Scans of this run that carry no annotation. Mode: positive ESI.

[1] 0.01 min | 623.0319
[
623.0308 <1000>
540.0070 <788>
558.0157 <373>
477.9892 <252>
475.9938 <240>
455.9903 <219>
541.0106 <164>
415.9696 <164>
413.9754 <137>
393.9688 <117>
351.9580 <96>
602.0191 <96>
331.9502 <82>
457.9846 <76>
478.0469 <68>
373.9629 <67>
290.9283 <66>
353.9548 <66>
333.9502 <64>
274.9285 <62>
311.9453 <61>
270.9789 <60>
]

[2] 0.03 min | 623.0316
[
623.0321 <1000>
540.0075 <960>
558.0167 <387>
477.9886 <363>
455.9890 <189>
541.0108 <178>
331.9537 <176>
475.9941 <172>
393.9693 <165>
415.9736 <127>
413.9781 <107>
354.9355 <93>
333.9427 <92>
292.9269 <91>
309.9516 <87>
351.9633 <79>
291.9399 <75>
269.9362 <73>
457.9849 <70>
125.9920 <67>
204.9706 <64>
290.0004 <60>
]

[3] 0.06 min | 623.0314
[
540.0059 <1000>
623.0310 <924>
477.9907 <339>
558.0189 <245>
393.9728 <194>
415.9749 <191>
331.9535 <180>
541.0109 <171>
455.9855 <161>
413.9742 <160>
475.9902 <146>
311.9412 <111>
125.9914 <102>
351.9613 <99>
457.9855 <97>
353.9568 <95>
395.9687 <93>
248.9792 <71>
391.9734 <70>
267.9358 <66>
268.9830 <61>
371.9743 <60>
]

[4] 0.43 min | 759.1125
[
622.0289 <1000>
121.0632 <598>
138.0912 <321>
623.0302 <104>
624.0305 <77>
622.1138 <72>
204.0827 <57>
122.0703 <52>
139.0943 <46>
]

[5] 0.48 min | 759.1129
[
622.0273 <1000>
121.0640 <363>
138.0894 <214>
122.0671 <125>
623.0338 <117>
624.0367 <49>
362.1080 <42>
186.0755 <41>
]

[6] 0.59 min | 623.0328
[
623.0316 <1000>
540.0069 <699>
477.9889 <326>
475.9922 <238>
558.0149 <224>
455.9869 <146>
331.9525 <136>
541.0154 <125>
413.9774 <123>
351.9605 <116>
289.9426 <112>
395.9630 <107>
415.9722 <93>
478.9931 <83>
457.9832 <63>
559.0178 <58>
329.9554 <58>
354.9600 <55>
393.9740 <55>
269.9358 <55>
291.9405 <55>
290.9289 <50>
]

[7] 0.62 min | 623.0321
[
623.0323 <1000>
540.0072 <557>
477.9896 <304>
558.0151 <157>
455.9895 <128>
415.9727 <125>
331.9502 <103>
393.9713 <91>
541.0067 <89>
333.9481 <72>
494.0034 <71>
559.0162 <62>
413.9760 <55>
475.9909 <52>
290.0052 <46>
125.9909 <46>
351.9636 <45>
372.9545 <44>
540.0803 <42>
287.9440 <41>
456.9890 <39>
226.9701 <36>
]

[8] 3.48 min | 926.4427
[
922.0100 <1000>
923.0120 <471>
613.2427 <245>
924.0268 <198>
595.2337 <154>
644.0197 <152>
729.3630 <136>
281.1149 <134>
372.0988 <132>
120.0763 <130>
577.3621 <130>
333.1404 <126>
356.2109 <124>
467.1777 <124>
654.6929 <124>
526.8817 <122>
201.1267 <116>
173.1290 <112>
540.3591 <108>
461.2144 <106>
706.3389 <106>
577.3000 <104>
]

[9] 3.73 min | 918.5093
[
638.2202 <1000>
704.0204 <951>
411.2328 <902>
499.7964 <890>
587.3129 <829>
788.4341 <805>
655.5518 <792>
598.1755 <744>
526.2559 <720>
404.9762 <683>
265.1397 <671>
555.3121 <671>
674.3505 <671>
875.9249 <671>
543.2502 <646>
582.9009 <646>
769.4055 <646>
787.4374 <646>
706.3484 <634>
787.3739 <634>
277.8476 <610>
489.0642 <585>
]

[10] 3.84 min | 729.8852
[
359.1562 <1000>
360.1582 <239>
226.1209 <189>
342.1272 <187>
672.3558 <187>
377.0445 <164>
514.3219 <153>
561.0092 <150>
622.0181 <150>
157.1284 <146>
644.2813 <144>
650.1021 <144>
305.0580 <141>
262.0704 <139>
183.1490 <125>
231.2367 <125>
211.1003 <123>
341.1481 <123>
581.0740 <123>
189.0826 <121>
244.0949 <121>
550.0782 <121>
]

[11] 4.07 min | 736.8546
[
644.0065 <1000>
136.0776 <217>
253.1204 <208>
622.0352 <185>
312.2001 <168>
277.1541 <156>
365.1774 <149>
624.0831 <145>
579.3605 <141>
590.8286 <141>
174.1348 <137>
645.0578 <137>
641.1072 <135>
241.0762 <133>
403.1308 <128>
542.2416 <128>
213.1179 <126>
645.0142 <126>
663.2917 <124>
278.1497 <120>
617.2191 <120>
649.9053 <120>
]

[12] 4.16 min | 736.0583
[
644.0076 <1000>
357.1494 <173>
189.1347 <144>
167.0238 <142>
345.1434 <129>
212.1416 <127>
590.7365 <127>
550.3118 <121>
622.0088 <121>
253.1279 <119>
187.1415 <117>
425.2136 <117>
431.2360 <113>
449.2348 <113>
604.8165 <107>
429.8377 <105>
456.8913 <105>
488.2167 <105>
120.0915 <103>
242.1514 <103>
421.0264 <101>
675.1758 <97>
]

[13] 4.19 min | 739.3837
[
644.0095 <1000>
115.0373 <252>
541.3945 <162>
645.1298 <156>
147.1080 <143>
136.0729 <139>
564.3010 <136>
392.1898 <134>
604.8262 <130>
322.8048 <128>
593.9780 <126>
694.2762 <124>
253.1113 <122>
604.9827 <122>
229.1257 <119>
397.2451 <119>
534.6763 <119>
604.3130 <117>
348.1677 <113>
641.7715 <113>
120.0775 <109>
202.1174 <109>
]

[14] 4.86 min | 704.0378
[
644.0079 <1000>
568.9242 <167>
520.9346 <154>
133.0797 <147>
637.2121 <143>
508.9895 <138>
613.0036 <138>
645.0110 <131>
173.0662 <127>
409.0273 <125>
644.1091 <118>
530.6895 <116>
555.9315 <116>
593.0193 <116>
608.9645 <116>
231.1070 <114>
613.0430 <114>
152.9712 <111>
614.9394 <111>
360.1688 <109>
535.9597 <109>
171.1155 <107>
]

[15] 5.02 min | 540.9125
[
379.0315 <1000>
352.9450 <844>
381.0324 <401>
538.9150 <401>
540.9128 <376>
354.9423 <343>
210.0639 <277>
380.0330 <258>
200.9532 <227>
153.0014 <198>
355.9440 <193>
382.0321 <166>
353.9472 <158>
353.0061 <146>
445.9287 <146>
509.9132 <141>
288.9791 <137>
108.0964 <129>
83.9268 <125>
446.9355 <125>
444.9827 <123>
381.0786 <121>
]

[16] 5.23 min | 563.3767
[
563.3777 <1000>
108.1274 <194>
442.8595 <155>
135.0799 <148>
174.8779 <146>
115.0352 <135>
374.0589 <133>
424.7668 <131>
222.9333 <122>
542.0885 <122>
560.3459 <116>
212.9791 <114>
209.0778 <105>
233.0238 <105>
257.8686 <103>
503.0197 <103>
236.1385 <100>
349.1439 <100>
202.1061 <96>
250.9534 <96>
168.0943 <92>
277.2187 <92>
]

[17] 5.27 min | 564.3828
[
564.3806 <1000>
149.0052 <496>
282.9644 <474>
473.1289 <474>
275.1739 <467>
315.1999 <444>
201.9366 <430>
465.9783 <430>
270.9789 <422>
293.1328 <422>
439.1027 <422>
252.9287 <392>
349.7163 <392>
413.9389 <363>
209.1411 <355>
236.8570 <348>
342.1480 <348>
282.8541 <318>
417.1727 <318>
250.8465 <311>
296.9229 <296>
407.8824 <296>
]

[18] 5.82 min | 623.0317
[
540.0062 <1000>
623.0308 <710>
477.9877 <284>
558.0182 <200>
455.9856 <186>
393.9689 <181>
475.9935 <165>
351.9619 <92>
413.9771 <92>
541.0083 <78>
331.9545 <77>
415.9720 <70>
270.9722 <65>
621.4139 <65>
248.9806 <64>
353.9550 <62>
477.0053 <59>
125.9905 <59>
602.0154 <56>
309.9510 <56>
349.9650 <55>
374.9575 <53>
]

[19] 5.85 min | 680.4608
[
680.4622 <1000>
570.6939 <422>
278.8993 <390>
333.8409 <390>
338.2320 <371>
622.0262 <371>
409.1799 <359>
628.2861 <359>
553.4593 <346>
399.2007 <340>
447.8054 <340>
497.9543 <321>
633.4089 <308>
511.9176 <302>
479.8806 <296>
548.9741 <296>
291.8713 <289>
437.2050 <283>
442.9264 <283>
357.0066 <277>
391.8670 <277>
466.7679 <277>
]

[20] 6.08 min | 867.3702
[
453.1674 <1000>
454.1701 <309>
455.1666 <152>
437.1914 <66>
]

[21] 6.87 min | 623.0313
[
623.0297 <1000>
540.0046 <750>
558.0132 <490>
477.9876 <436>
455.9848 <316>
393.9696 <204>
541.0087 <167>
413.9684 <130>
125.9908 <129>
351.9561 <127>
475.9932 <124>
289.9384 <113>
415.9708 <108>
331.9533 <107>
269.9388 <98>
329.9641 <87>
290.9261 <78>
314.9524 <74>
620.3682 <72>
232.9235 <70>
559.0151 <68>
310.9904 <66>
]

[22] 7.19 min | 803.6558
[
184.0715 <1000>
185.0721 <177>
184.1673 <135>
349.3516 <135>
388.1725 <123>
147.9965 <110>
699.9177 <110>
768.8867 <110>
304.9573 <108>
743.1109 <108>
801.6118 <104>
562.7715 <100>
714.9494 <98>
214.0712 <96>
280.2386 <96>
450.2230 <96>
413.2834 <94>
343.2110 <90>
755.7198 <90>
164.8496 <83>
381.2012 <83>
391.2019 <83>
]

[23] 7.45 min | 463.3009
[
463.3004 <1000>
256.0012 <176>
131.0031 <174>
142.0574 <162>
184.9911 <155>
276.0514 <146>
141.0522 <139>
231.1068 <132>
210.9300 <125>
89.9367 <123>
255.0892 <116>
191.0202 <114>
164.9262 <109>
416.2794 <100>
371.2267 <91>
392.1699 <91>
227.0031 <88>
295.1918 <77>
302.9473 <67>
395.3295 <67>
385.1666 <65>
413.1057 <63>
]

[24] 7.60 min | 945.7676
[
345.2370 <1000>
323.2535 <172>
346.2456 <132>
644.0016 <111>
324.2545 <105>
346.3156 <98>
337.1727 <92>
341.2014 <91>
232.0023 <89>
831.4047 <87>
661.4139 <80>
345.1660 <79>
345.1993 <79>
645.4951 <79>
343.2188 <72>
301.1338 <68>
348.2419 <68>
437.1511 <68>
645.2562 <68>
662.4675 <68>
496.4296 <66>
324.1527 <65>
]

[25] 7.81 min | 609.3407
[
609.3362 <1000>
467.3724 <197>
303.2141 <136>
315.2528 <111>
239.0987 <107>
173.1133 <98>
229.1408 <98>
148.1128 <90>
262.9275 <90>
371.1658 <90>
208.1075 <87>
606.1375 <85>
87.0403 <78>
302.9200 <78>
184.0673 <75>
264.2701 <73>
322.2373 <73>
464.2934 <73>
394.2358 <69>
389.0351 <67>
607.3665 <67>
265.1757 <66>
]

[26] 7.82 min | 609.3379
[
609.3361 <1000>
98.9860 <119>
164.9187 <95>
235.0218 <92>
274.9562 <91>
109.1033 <81>
91.0506 <80>
444.9119 <79>
321.2375 <73>
441.2923 <73>
600.4198 <73>
607.3132 <72>
378.0836 <71>
179.1307 <68>
280.1990 <65>
409.2887 <63>
124.9987 <61>
602.6674 <60>
185.0670 <59>
311.2422 <59>
355.2098 <59>
374.9015 <59>
]

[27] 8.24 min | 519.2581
[
519.2601 <1000>
307.0998 <165>
251.0403 <154>
129.1373 <125>
232.0537 <111>
326.2246 <109>
345.3174 <107>
205.0473 <106>
363.1787 <104>
299.1946 <100>
344.1768 <96>
367.2771 <96>
214.0015 <94>
377.9057 <90>
184.0838 <88>
172.1285 <86>
179.0934 <84>
281.1480 <83>
343.2187 <83>
439.7900 <83>
333.3253 <75>
475.2801 <71>
]

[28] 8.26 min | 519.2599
[
519.2625 <1000>
251.0495 <570>
364.1688 <374>
361.0330 <234>
252.0883 <221>
147.0814 <212>
165.0923 <199>
322.3227 <174>
255.1179 <168>
252.0492 <165>
285.0009 <165>
372.2923 <159>
517.3445 <159>
516.3528 <146>
388.1140 <140>
476.2990 <140>
286.8497 <137>
419.2204 <134>
284.2799 <131>
209.1151 <128>
448.9798 <125>
459.3589 <125>
]

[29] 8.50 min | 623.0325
[
623.0308 <1000>
540.0059 <987>
477.9878 <508>
558.0176 <461>
475.9946 <319>
393.9690 <276>
264.2674 <237>
455.9855 <216>
413.9756 <180>
415.9744 <177>
559.0201 <155>
184.0707 <126>
414.9561 <111>
333.9399 <110>
541.0029 <106>
352.9445 <100>
246.9199 <96>
395.9621 <92>
329.9546 <90>
353.9535 <84>
289.9439 <83>
539.6937 <83>
]

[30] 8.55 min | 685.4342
[
685.4390 <1000>
325.2124 <198>
179.1041 <183>
208.0014 <164>
653.4730 <162>
127.0406 <157>
186.0771 <155>
363.1517 <136>
403.1788 <136>
497.2806 <131>
197.0820 <129>
297.2382 <129>
136.0753 <126>
328.2603 <126>
204.0865 <124>
608.3878 <124>
321.2817 <121>
121.0980 <119>
205.1073 <119>
281.1316 <119>
413.2800 <117>
190.0847 <114>
]

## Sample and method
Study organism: Homo sapiens
Acquired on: maXis
Preparation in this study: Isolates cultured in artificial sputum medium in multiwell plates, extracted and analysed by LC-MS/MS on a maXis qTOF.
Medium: artificial sputum medium
Material: culture
Study: CF Strains ASM Media
